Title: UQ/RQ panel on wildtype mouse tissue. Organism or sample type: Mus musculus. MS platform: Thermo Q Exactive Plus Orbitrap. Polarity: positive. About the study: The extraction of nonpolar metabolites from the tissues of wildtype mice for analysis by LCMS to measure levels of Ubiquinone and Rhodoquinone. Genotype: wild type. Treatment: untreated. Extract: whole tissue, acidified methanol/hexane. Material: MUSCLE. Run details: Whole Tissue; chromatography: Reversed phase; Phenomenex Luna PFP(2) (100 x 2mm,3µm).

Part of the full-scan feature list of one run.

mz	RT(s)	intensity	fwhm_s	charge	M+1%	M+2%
970.729	497	2.7e4	3	1	95	-
643.371	497	2.5e4	2	1	35	-
824.676	497	2.5e4	3	-	-	-
666.642	497	2.4e4	24	-	-	-
909.277	497	2.3e4	4	-	-	-
629.622	497	2.3e4	1	-	-	-
635.457	497	2.3e4	1	-	-	-
831.638	497	2.0e4	1	-	-	-
704.515	497	2.0e4	16	-	-	-
975.742	497	2.0e4	2	-	-	-
692.486	497	1.9e4	1	-	-	-
843.718	497	3.9e4	1	-	-	-
829.621	497	3.4e4	6	-	-	-
880.638	497	2.6e4	3	-	-	-
761.580	497	2.5e4	8	-	-	-
880.753	497	2.3e4	6	-	-	-
849.604	497	2.2e4	1	-	-	-
851.600	497	2.0e4	2	-	-	-
673.495	497	3.6e4	1	1	65	-
950.674	497	3.1e4	1	-	-	-
957.719	497	2.5e4	1	-	-	-
721.493	497	2.3e4	33	-	-	-
630.786	497	2.1e4	16	-	-	-
723.504	498	2.3e4	18	-	-	-
677.478	498	3.9e4	35	-	-	-
693.469	498	3.6e4	23	-	-	-
786.582	498	3.2e4	1	-	-	-
853.605	498	2.9e4	3	1	52	-
827.593	498	2.8e4	3	-	-	-
648.478	498	2.8e4	1	-	-	-
971.744	498	2.7e4	5	-	-	-
970.725	498	2.6e4	2	-	-	-
629.612	498	2.5e4	2	-	-	-
733.546	498	2.5e4	5	-	-	-
973.737	498	2.4e4	12	-	-	-
631.559	498	2.3e4	5	-	-	-
749.533	498	2.3e4	4	1	68	-
958.716	498	2.2e4	6	-	-	-
745.522	498	2.1e4	1	-	-	-
784.617	498	2.1e4	6	-	-	-
